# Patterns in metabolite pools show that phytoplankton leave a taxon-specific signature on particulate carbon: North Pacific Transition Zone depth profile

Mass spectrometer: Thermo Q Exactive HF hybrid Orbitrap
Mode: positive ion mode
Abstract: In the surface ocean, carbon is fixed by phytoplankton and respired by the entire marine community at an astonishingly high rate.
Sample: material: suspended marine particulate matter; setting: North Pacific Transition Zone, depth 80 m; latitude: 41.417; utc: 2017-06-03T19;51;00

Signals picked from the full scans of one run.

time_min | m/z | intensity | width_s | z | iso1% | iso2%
15.31 | 325.030 | 1.4e5 | 56 | 1 | 35 | -
15.34 | 304.977 | 1.6e5 | 44 | 1 | 29 | -
15.34 | 243.978 | 7.2e4 | 34 | - | - | -
15.34 | 287.002 | 5.8e4 | 31 | - | - | -
15.34 | 213.094 | 4.8e4 | 8 | - | - | -
15.34 | 277.199 | 4.2e4 | 14 | - | - | -
15.34 | 262.985 | 3.3e4 | 4 | - | - | -
15.35 | 84.058 | 6.3e4 | 25 | - | - | -
15.35 | 351.966 | 4.9e4 | 32 | - | - | -
15.35 | 209.070 | 4.1e4 | 123 | - | - | -
15.35 | 135.067 | 3.4e4 | 8 | - | - | -
15.37 | 468.904 | 9.2e4 | 67 | - | - | -
15.37 | 270.279 | 4.4e4 | 32 | - | - | -
15.37 | 223.097 | 3.3e4 | 10 | - | - | -
15.38 | 327.993 | 2.1e5 | 76 | 1 | 28 | 36
15.38 | 286.967 | 7.9e4 | 56 | - | - | -
15.38 | 244.975 | 7.0e4 | 46 | - | - | -
15.38 | 263.029 | 6.6e4 | 60 | - | - | -
15.38 | 160.097 | 3.8e4 | 9 | - | - | -
15.38 | 86.097 | 3.6e4 | 7 | - | - | -
15.38 | 225.980 | 3.6e4 | 7 | - | - | -
15.40 | 258.955 | 6.0e4 | 50 | - | - | -
15.40 | 115.095 | 4.3e4 | 60 | - | - | -
15.40 | 112.076 | 4.1e4 | 74 | - | - | -
15.40 | 115.050 | 3.6e4 | 11 | - | - | -
15.40 | 195.121 | 3.3e4 | 37 | - | - | -
15.41 | 312.040 | 2.0e5 | 43 | - | - | -
15.41 | 299.981 | 1.5e5 | 72 | - | - | -
15.41 | 95.086 | 4.3e4 | 34 | - | - | -
15.41 | 249.185 | 4.2e4 | 12 | - | - | -
15.43 | 285.005 | 2.5e5 | 76 | - | - | -
15.43 | 350.964 | 2.3e5 | 55 | - | - | -
15.43 | 260.988 | 1.0e5 | 51 | - | - | -
15.43 | 151.087 | 5.8e4 | 52 | - | - | -
15.43 | 470.902 | 5.2e4 | 46 | - | - | -
15.43 | 284.295 | 3.2e4 | 16 | - | - | -
15.44 | 224.979 | 2.1e5 | 72 | - | - | -
15.44 | 126.075 | 4.1e4 | 34 | - | - | -
15.44 | 167.154 | 3.7e4 | 55 | - | - | -
15.44 | 165.102 | 3.7e4 | 71 | - | - | -
15.44 | 170.118 | 3.7e4 | 31 | - | - | -
15.44 | 190.108 | 3.3e4 | 17 | - | - | -
15.47 | 242.977 | 2.3e5 | 79 | - | - | -
15.47 | 126.091 | 3.3e4 | 12 | - | - | -
15.49 | 189.160 | 1.2e5 | 17 | - | - | -
15.49 | 474.965 | 7.2e4 | 101 | - | - | -
15.49 | 219.899 | 6.6e4 | 66 | - | - | -
15.49 | 104.107 | 5.2e4 | 25 | - | - | -
15.49 | 96.056 | 3.9e4 | 33 | - | - | -
15.49 | 141.001 | 3.5e4 | 20 | - | - | -
15.49 | 142.071 | 3.2e4 | 7 | - | - | -
15.50 | 115.059 | 8.2e4 | 18 | - | - | -
15.50 | 364.945 | 4.5e4 | 43 | - | - | -
15.50 | 306.975 | 4.0e4 | 67 | - | - | -
15.50 | 403.940 | 3.8e4 | 66 | - | - | -
15.50 | 124.004 | 3.6e4 | 14 | - | - | -
15.50 | 277.199 | 3.4e4 | 13 | - | - | -
15.50 | 147.113 | 3.1e4 | 6 | - | - | -
15.52 | 469.905 | 4.1e4 | 57 | - | - | -
15.52 | 208.039 | 3.7e4 | 9 | - | - | -
15.52 | 126.077 | 3.6e4 | 51 | - | - | -
15.52 | 187.127 | 3.4e4 | 39 | - | - | -
15.53 | 189.113 | 3.4e4 | 16 | - | - | -
15.53 | 168.050 | 3.2e4 | 9 | - | - | -
15.55 | 191.093 | 3.1e4 | 28 | - | - | -
15.56 | 288.964 | 3.6e4 | 19 | - | - | -
15.56 | 105.043 | 3.3e4 | 11 | - | - | -
15.58 | 159.017 | 1.1e5 | 72 | - | - | -
15.58 | 165.008 | 4.9e4 | 53 | - | - | -
15.59 | 115.059 | 8.2e4 | 22 | - | - | -
15.59 | 181.048 | 4.3e4 | 12 | - | - | -
15.59 | 123.394 | 3.8e4 | 36 | - | - | -
15.59 | 274.274 | 3.5e4 | 13 | - | - | -
15.61 | 165.064 | 2.4e5 | 12 | - | - | -
15.61 | 261.997 | 3.9e4 | 6 | - | - | -
15.62 | 135.102 | 3.5e4 | 36 | - | - | -
15.62 | 74.033 | 3.3e4 | 9 | - | - | -
15.64 | 186.028 | 7.3e4 | 98 | - | - | -
15.65 | 105.954 | 1.3e5 | 217 | - | - | -
15.67 | 227.491 | 4.1e4 | 8 | - | - | -
15.67 | 72.045 | 3.2e4 | 15 | - | - | -
15.70 | 141.001 | 4.1e4 | 56 | - | - | -
15.71 | 185.034 | 3.9e4 | 15 | - | - | -
15.71 | 223.096 | 3.3e4 | 22 | - | - | -
15.71 | 133.097 | 3.3e4 | 20 | - | - | -
15.73 | 134.118 | 3.1e4 | 7 | - | - | -
15.74 | 429.974 | 4.1e4 | 87 | - | - | -
15.74 | 220.024 | 3.4e4 | 14 | - | - | -
15.77 | 76.076 | 3.6e4 | 15 | - | - | -
15.79 | 143.004 | 1.2e5 | 83 | - | - | -
15.79 | 115.060 | 7.9e4 | 7 | - | - | -
15.79 | 139.028 | 5.0e4 | 14 | - | - | -
15.79 | 161.014 | 4.9e4 | 66 | - | - | -
15.79 | 312.016 | 4.4e4 | 84 | - | - | -
15.79 | 98.060 | 3.3e4 | 5 | - | - | -
15.80 | 85.085 | 3.7e4 | 34 | - | - | -
15.82 | 189.114 | 3.6e4 | 118 | - | - | -
15.82 | 74.531 | 3.6e4 | 34 | - | - | -
15.83 | 195.025 | 1.1e5 | 20 | - | - | -
15.83 | 143.030 | 4.2e4 | 12 | - | - | -
15.83 | 227.493 | 4.1e4 | 34 | - | - | -
15.83 | 99.092 | 3.3e4 | 23 | - | - | -
15.83 | 249.185 | 3.3e4 | 9 | - | - | -
15.85 | 450.948 | 4.8e4 | 71 | - | - | -
15.85 | 236.052 | 4.8e4 | 21 | - | - | -
15.85 | 343.992 | 4.2e4 | 54 | - | - | -
15.90 | 142.048 | 4.3e4 | 8 | - | - | -
15.90 | 137.071 | 3.9e4 | 180 | - | - | -
15.90 | 270.279 | 3.3e4 | 46 | - | - | -
15.91 | 253.016 | 3.4e4 | 14 | - | - | -
15.91 | 130.098 | 3.1e4 | 15 | - | - | -
15.93 | 164.178 | 3.5e4 | 33 | - | - | -
15.93 | 266.006 | 3.3e4 | 15 | - | - | -
15.93 | 91.030 | 3.3e4 | 23 | - | - | -
15.93 | 274.274 | 3.2e4 | 16 | - | - | -
15.96 | 266.223 | 3.9e4 | 180 | - | - | -
15.97 | 316.995 | 3.6e4 | 15 | - | - | -
16.02 | 74.072 | 3.5e4 | 56 | - | - | -
16.02 | 180.113 | 3.4e4 | 11 | - | - | -
16.02 | 86.097 | 3.2e4 | 33 | - | - | -
16.03 | 342.995 | 4.4e4 | 62 | - | - | -
16.03 | 243.016 | 4.1e4 | 13 | - | - | -
16.03 | 458.882 | 3.6e4 | 6 | - | - | -
16.05 | 99.056 | 2.5e5 | 35 | - | - | -
16.05 | 84.012 | 1.5e5 | 67 | - | - | -
16.05 | 181.082 | 6.3e4 | 76 | - | - | -
16.05 | 447.930 | 3.4e4 | 50 | - | - | -
16.06 | 115.060 | 7.3e4 | 14 | - | - | -
16.06 | 227.490 | 4.0e4 | 39 | - | - | -
16.06 | 135.066 | 4.0e4 | 197 | - | - | -
16.06 | 213.094 | 4.0e4 | 14 | - | - | -
16.09 | 170.118 | 4.0e4 | 4 | - | - | -
16.09 | 195.121 | 3.3e4 | 17 | - | - | -
16.09 | 144.102 | 3.1e4 | 19 | - | - | -
16.12 | 135.102 | 3.7e4 | 34 | - | - | -
16.14 | 151.098 | 4.3e4 | 126 | - | - | -
16.14 | 226.034 | 3.4e4 | 12 | - | - | -
16.14 | 223.096 | 3.2e4 | 18 | - | - | -
16.15 | 144.113 | 3.2e4 | 39 | - | - | -
16.17 | 475.962 | 6.6e4 | 49 | - | - | -
16.17 | 282.970 | 5.5e4 | 125 | - | - | -
16.17 | 190.108 | 3.4e4 | 36 | - | - | -
16.18 | 95.049 | 4.1e4 | 6 | - | - | -
16.20 | 167.123 | 4.9e4 | 20 | - | - | -
16.20 | 86.097 | 3.6e4 | 17 | - | - | -
16.20 | 187.127 | 3.2e4 | 26 | - | - | -
16.21 | 158.027 | 3.9e4 | 62 | - | - | -
16.21 | 170.118 | 3.3e4 | 5 | - | - | -
16.23 | 167.050 | 4.6e4 | 6 | - | - | -
16.23 | 140.025 | 4.2e4 | 41 | - | - | -
16.23 | 243.016 | 3.8e4 | 13 | - | - | -
16.23 | 122.096 | 3.4e4 | 7 | - | - | -
16.23 | 415.981 | 3.2e4 | 10 | - | - | -
16.24 | 183.036 | 8.3e4 | 7 | - | - | -
16.24 | 123.112 | 3.9e4 | 7 | - | - | -
16.24 | 143.030 | 3.8e4 | 36 | - | - | -
16.24 | 289.000 | 3.2e4 | 24 | - | - | -
16.24 | 364.962 | 3.1e4 | 17 | - | - | -
16.26 | 306.975 | 3.4e4 | 28 | - | - | -
16.26 | 128.107 | 3.3e4 | 20 | - | - | -
16.27 | 115.060 | 7.7e4 | 5 | - | - | -
16.27 | 191.093 | 3.2e4 | 20 | - | - | -
16.29 | 276.093 | 3.1e4 | 24 | - | - | -
16.32 | 165.064 | 2.3e5 | 60 | - | - | -
16.32 | 95.049 | 3.5e4 | 23 | - | - | -
16.33 | 277.199 | 4.0e4 | 62 | - | - | -
16.33 | 120.102 | 3.3e4 | 9 | - | - | -
16.35 | 181.048 | 5.3e4 | 29 | - | - | -
16.35 | 101.108 | 5.0e4 | 91 | - | - | -
16.35 | 578.907 | 3.2e4 | 12 | - | - | -
16.35 | 164.178 | 3.2e4 | 8 | - | - | -
16.36 | 228.019 | 3.6e4 | 82 | - | - | -
16.36 | 183.160 | 3.2e4 | 23 | - | - | -
16.38 | 123.112 | 3.3e4 | 8 | - | - | -
16.38 | 82.053 | 3.2e4 | 6 | - | - | -
16.41 | 85.085 | 3.2e4 | 23 | - | - | -
16.47 | 341.994 | 8.7e4 | 126 | - | - | -
16.47 | 213.094 | 3.7e4 | 10 | - | - | -
16.47 | 210.087 | 3.1e4 | 36 | - | - | -
16.48 | 183.036 | 7.4e4 | 5 | - | - | -
16.48 | 150.103 | 4.1e4 | 175 | - | - | -
16.48 | 343.992 | 3.7e4 | 51 | - | - | -
16.51 | 316.995 | 3.2e4 | 76 | - | - | -
16.54 | 227.490 | 4.1e4 | 12 | - | - | -
16.56 | 153.102 | 3.5e4 | 53 | - | - | -
16.56 | 271.974 | 3.1e4 | 49 | - | - | -
16.57 | 142.048 | 4.9e4 | 37 | - | - | -
16.57 | 395.008 | 3.8e4 | 20 | - | - | -
16.57 | 165.102 | 3.5e4 | 29 | - | - | -
16.59 | 578.907 | 3.7e4 | 11 | - | - | -
16.62 | 473.964 | 1.3e5 | 126 | - | - | -
16.62 | 156.991 | 3.2e4 | 10 | - | - | -
16.63 | 168.596 | 5.3e4 | 24 | - | - | -
16.63 | 350.017 | 3.3e4 | 49 | - | - | -
16.65 | 189.062 | 3.7e4 | 64 | - | - | -
16.66 | 123.112 | 4.9e4 | 24 | - | - | -
16.66 | 164.178 | 4.0e4 | 21 | - | - | -
16.66 | 353.207 | 3.6e4 | 50 | - | - | -
16.66 | 85.040 | 3.5e4 | 5 | - | - | -
16.66 | 141.001 | 3.5e4 | 37 | - | - | -
16.66 | 122.970 | 3.4e4 | 16 | - | - | -
16.70 | 155.107 | 3.3e4 | 48 | - | - | -
16.73 | 499.951 | 3.1e4 | 14 | - | - | -
16.76 | 115.060 | 8.0e4 | 12 | - | - | -
16.77 | 313.143 | 4.5e4 | 130 | - | - | -
16.77 | 95.049 | 3.2e4 | 13 | - | - | -
16.80 | 126.077 | 3.4e4 | 29 | - | - | -
16.82 | 227.493 | 4.2e4 | 70 | - | - | -
16.82 | 139.028 | 4.1e4 | 16 | - | - | -
16.85 | 213.094 | 4.5e4 | 24 | - | - | -
16.85 | 578.907 | 4.0e4 | 108 | 1 | 51 | -
16.85 | 401.247 | 3.1e4 | 22 | - | - | -
16.86 | 167.050 | 4.6e4 | 16 | - | - | -
16.86 | 95.049 | 3.9e4 | 13 | - | - | -
16.86 | 123.007 | 3.4e4 | 65 | - | - | -
16.86 | 353.981 | 3.4e4 | 12 | - | - | -
16.88 | 140.056 | 3.8e4 | 107 | - | - | -
16.88 | 173.992 | 3.2e4 | 19 | - | - | -
16.89 | 115.059 | 1.1e5 | 5 | - | - | -
16.89 | 195.088 | 4.3e4 | 49 | - | - | -
16.91 | 183.036 | 8.4e4 | 27 | - | - | -
16.91 | 161.096 | 3.1e4 | 10 | - | - | -
16.95 | 165.102 | 3.6e4 | 8 | - | - | -
16.97 | 160.097 | 4.4e4 | 223 | - | - | -
16.98 | 226.034 | 3.2e4 | 51 | - | - | -
17.00 | 172.133 | 5.9e4 | 14 | - | - | -
17.00 | 74.531 | 3.9e4 | 45 | - | - | -
17.01 | 199.181 | 4.0e4 | 38 | - | - | -
17.01 | 395.008 | 3.2e4 | 10 | - | - | -
17.01 | 329.964 | 3.1e4 | 22 | - | - | -
17.03 | 98.995 | 3.6e4 | 35 | - | - | -
17.04 | 142.071 | 5.1e4 | 58 | - | - | -
17.04 | 72.045 | 3.3e4 | 68 | - | - | -
17.04 | 128.071 | 3.2e4 | 32 | - | - | -
17.06 | 142.048 | 5.1e4 | 24 | - | - | -
17.06 | 95.049 | 4.3e4 | 33 | - | - | -
17.06 | 65.012 | 4.0e4 | 39 | - | - | -
17.06 | 190.108 | 3.2e4 | 36 | - | - | -
17.06 | 123.112 | 3.2e4 | 4 | - | - | -
17.07 | 502.915 | 3.2e4 | 31 | - | - | -
17.10 | 130.098 | 6.4e4 | 33 | - | - | -
17.10 | 73.077 | 3.7e4 | 116 | - | - | -
17.10 | 126.077 | 3.5e4 | 46 | - | - | -
17.12 | 139.028 | 4.7e4 | 15 | - | - | -
17.12 | 119.069 | 3.1e4 | 53 | - | - | -
17.13 | 210.087 | 4.2e4 | 13 | - | - | -
17.13 | 227.489 | 4.1e4 | 23 | - | - | -
17.13 | 429.974 | 3.5e4 | 14 | - | - | -
17.13 | 142.098 | 3.3e4 | 8 | - | - | -
17.13 | 117.102 | 3.2e4 | 26 | - | - | -
17.15 | 147.113 | 1.0e5 | 24 | - | - | -
17.15 | 103.131 | 6.6e4 | 144 | - | - | -
17.15 | 278.211 | 4.4e4 | 126 | - | - | -
17.15 | 187.127 | 3.8e4 | 38 | - | - | -
17.15 | 528.353 | 3.3e4 | 6 | - | - | -
17.16 | 183.036 | 7.3e4 | 14 | - | - | -
17.16 | 401.247 | 3.2e4 | 36 | - | - | -
17.16 | 183.160 | 3.2e4 | 45 | - | - | -
17.16 | 170.118 | 3.1e4 | 30 | - | - | -
17.18 | 130.086 | 8.8e4 | 46 | - | - | -
17.18 | 247.167 | 4.7e4 | 209 | - | - | -
17.18 | 458.883 | 3.4e4 | 31 | - | - | -
17.19 | 99.056 | 2.3e5 | 85 | - | - | -
17.19 | 356.938 | 4.6e4 | 38 | - | - | -
17.21 | 95.048 | 7.1e4 | 15 | - | - | -
17.21 | 144.102 | 3.2e4 | 9 | - | - | -
17.22 | 96.064 | 8.3e4 | 228 | - | - | -
17.22 | 168.113 | 3.7e4 | 46 | - | - | -
17.22 | 274.274 | 3.3e4 | 13 | - | - | -
17.22 | 120.102 | 3.2e4 | 37 | - | - | -
17.24 | 442.869 | 7.7e4 | 41 | - | - | -
17.24 | 167.050 | 4.3e4 | 6 | - | - | -
17.25 | 63.064 | 1.5e5 | 413 | - | - | -
17.25 | 123.394 | 3.8e4 | 67 | - | - | -
17.25 | 167.154 | 3.3e4 | 38 | - | - | -
17.28 | 170.068 | 1.6e5 | 15 | 2 | 21 | -
17.28 | 181.052 | 6.0e4 | 135 | - | - | -
17.28 | 213.094 | 3.7e4 | 7 | - | - | -
17.28 | 503.911 | 3.3e4 | 5 | - | - | -
17.28 | 339.920 | 3.1e4 | 12 | - | - | -
17.30 | 234.918 | 9.1e4 | 231 | - | - | -
17.30 | 143.067 | 7.2e4 | 124 | - | - | -
17.30 | 154.098 | 3.6e4 | 260 | - | - | -
17.30 | 128.118 | 3.4e4 | 46 | - | - | -
17.30 | 130.123 | 3.3e4 | 36 | - | - | -
17.31 | 444.867 | 7.3e4 | 43 | - | - | -
17.31 | 221.897 | 6.7e4 | 38 | - | - | -
17.31 | 187.999 | 3.6e4 | 29 | - | - | -
17.33 | 142.048 | 5.7e4 | 50 | - | - | -
17.33 | 108.081 | 3.2e4 | 9 | - | - | -
17.34 | 98.060 | 3.3e4 | 76 | - | - | -
17.36 | 74.033 | 3.4e4 | 10 | - | - | -
17.36 | 289.984 | 3.3e4 | 14 | - | - | -
17.36 | 105.034 | 3.2e4 | 21 | - | - | -
17.37 | 74.072 | 3.5e4 | 110 | - | - | -
17.40 | 167.050 | 5.5e4 | 7 | - | - | -
17.40 | 227.491 | 4.1e4 | 34 | - | - | -
17.40 | 104.107 | 3.8e4 | 158 | - | - | -
17.40 | 124.076 | 3.5e4 | 107 | - | - | -
17.40 | 342.995 | 3.5e4 | 20 | - | - | -
17.42 | 183.036 | 7.6e4 | 21 | - | - | -
17.42 | 124.004 | 4.1e4 | 100 | - | - | -
17.42 | 647.884 | 4.0e4 | 11 | - | - | -
17.42 | 226.034 | 3.9e4 | 23 | - | - | -
17.43 | 236.916 | 8.3e4 | 77 | - | - | -
17.43 | 173.992 | 3.7e4 | 68 | - | - | -
17.43 | 176.025 | 3.7e4 | 43 | - | - | -
17.43 | 101.985 | 3.6e4 | 6 | - | - | -
17.43 | 370.991 | 3.4e4 | 9 | - | - | -
17.43 | 198.997 | 3.3e4 | 75 | - | - | -
17.45 | 353.981 | 4.3e4 | 82 | - | - | -
17.45 | 256.264 | 3.1e4 | 64 | - | - | -
17.46 | 271.974 | 4.4e4 | 94 | - | - | -
17.46 | 183.994 | 4.2e4 | 70 | - | - | -
17.46 | 312.016 | 4.2e4 | 82 | - | - | -
17.46 | 142.098 | 4.1e4 | 13 | - | - | -
17.46 | 277.199 | 3.8e4 | 61 | - | - | -
17.46 | 189.062 | 3.6e4 | 42 | - | - | -
17.46 | 128.019 | 3.5e4 | 61 | - | - | -
17.46 | 137.056 | 3.5e4 | 109 | - | - | -
17.46 | 395.008 | 3.2e4 | 24 | - | - | -
17.48 | 322.848 | 4.5e4 | 57 | - | - | -
17.48 | 156.138 | 3.4e4 | 38 | - | - | -
17.51 | 316.995 | 3.5e4 | 29 | - | - | -
17.51 | 286.967 | 3.2e4 | 12 | - | - | -
17.52 | 115.060 | 5.7e4 | 13 | - | - | -
17.57 | 95.049 | 4.2e4 | 12 | - | - | -
17.57 | 456.884 | 3.6e4 | 38 | - | - | -
17.57 | 325.030 | 3.3e4 | 34 | - | - | -
17.57 | 175.087 | 3.3e4 | 10 | - | - | -
17.60 | 105.954 | 1.1e5 | 9 | - | - | -
17.62 | 329.964 | 3.5e4 | 20 | - | - | -
17.63 | 239.985 | 3.4e4 | 31 | - | - | -
17.66 | 238.988 | 3.5e4 | 25 | - | - | -
17.68 | 277.088 | 3.5e4 | 10 | - | - | -
17.68 | 274.274 | 3.3e4 | 24 | - | - | -
17.68 | 164.178 | 3.2e4 | 27 | - | - | -
17.68 | 134.118 | 3.1e4 | 21 | - | - | -
17.69 | 115.060 | 5.4e4 | 10 | - | - | -
17.69 | 211.097 | 3.6e4 | 18 | - | - | -
17.71 | 193.063 | 7.9e4 | 54 | - | - | -
17.71 | 181.052 | 6.1e4 | 125 | - | - | -
17.71 | 185.032 | 3.6e4 | 64 | - | - | -
17.71 | 95.049 | 3.5e4 | 6 | - | - | -
17.72 | 199.181 | 3.7e4 | 64 | - | - | -
17.72 | 187.127 | 3.2e4 | 39 | - | - | -
17.74 | 76.076 | 3.3e4 | 16 | - | - | -
17.75 | 115.059 | 9.2e4 | 39 | - | - | -
17.77 | 190.108 | 3.4e4 | 29 | - | - | -
17.77 | 232.119 | 3.3e4 | 51 | - | - | -
17.78 | 165.064 | 2.5e5 | 19 | - | - | -
17.80 | 353.207 | 3.7e4 | 28 | - | - | -
17.80 | 528.353 | 3.2e4 | 43 | - | - | -
17.83 | 64.016 | 2.1e5 | 112 | - | - | -
17.87 | 161.971 | 3.3e4 | 17 | - | - | -
17.87 | 272.009 | 3.2e4 | 20 | - | - | -
17.89 | 195.088 | 3.5e4 | 60 | - | - | -
17.90 | 163.526 | 4.8e4 | 44 | - | - | -
17.90 | 164.611 | 4.6e4 | 36 | - | - | -
17.90 | 122.689 | 4.2e4 | 126 | - | - | -
17.90 | 396.004 | 4.0e4 | 24 | - | - | -
17.90 | 370.991 | 3.1e4 | 18 | - | - | -
17.92 | 289.984 | 3.2e4 | 9 | - | - | -
17.95 | 74.033 | 3.1e4 | 9 | - | - | -
17.96 | 123.007 | 3.7e4 | 41 | - | - | -
17.96 | 440.996 | 3.5e4 | 63 | - | - | -
17.96 | 99.092 | 3.3e4 | 99 | - | - | -
17.96 | 284.295 | 3.2e4 | 15 | - | - | -
17.96 | 210.087 | 3.1e4 | 43 | - | - | -
17.99 | 213.094 | 3.8e4 | 9 | - | - | -
18.01 | 197.995 | 4.0e4 | 53 | - | - | -
18.02 | 450.948 | 3.8e4 | 29 | - | - | -
18.05 | 74.531 | 3.6e4 | 32 | - | - | -
18.07 | 139.028 | 4.9e4 | 28 | - | - | -
18.07 | 142.048 | 4.5e4 | 6 | - | - | -
18.07 | 181.109 | 4.1e4 | 13 | - | - | -
18.07 | 97.065 | 3.8e4 | 34 | - | - | -
18.07 | 161.971 | 3.5e4 | 7 | - | - | -
18.07 | 325.030 | 3.4e4 | 12 | - | - | -
18.08 | 153.091 | 3.2e4 | 42 | - | - | -
18.08 | 144.102 | 3.2e4 | 79 | - | - | -
18.13 | 76.076 | 3.1e4 | 11 | - | - | -
18.16 | 98.061 | 3.4e4 | 7 | - | - | -
18.17 | 209.026 | 3.5e4 | 26 | - | - | -
18.17 | 165.102 | 3.4e4 | 30 | - | - | -
18.17 | 142.098 | 3.2e4 | 21 | - | - | -
18.28 | 154.990 | 4.3e4 | 13 | - | - | -
18.28 | 161.014 | 3.6e4 | 64 | - | - | -
18.28 | 123.964 | 3.5e4 | 81 | - | - | -
18.28 | 223.097 | 3.4e4 | 153 | - | - | -
18.30 | 111.039 | 5.2e4 | 5 | - | - | -
18.30 | 156.983 | 4.1e4 | 15 | - | - | -
18.30 | 188.128 | 3.5e4 | 8 | - | - | -
18.30 | 74.033 | 3.4e4 | 10 | - | - | -
18.30 | 120.102 | 3.1e4 | 12 | - | - | -
18.31 | 628.909 | 3.3e4 | 17 | - | - | -
18.31 | 155.107 | 3.3e4 | 76 | - | - | -
18.33 | 98.060 | 3.6e4 | 27 | - | - | -
18.34 | 142.048 | 5.3e4 | 10 | - | - | -
18.34 | 65.012 | 3.4e4 | 27 | - | - | -
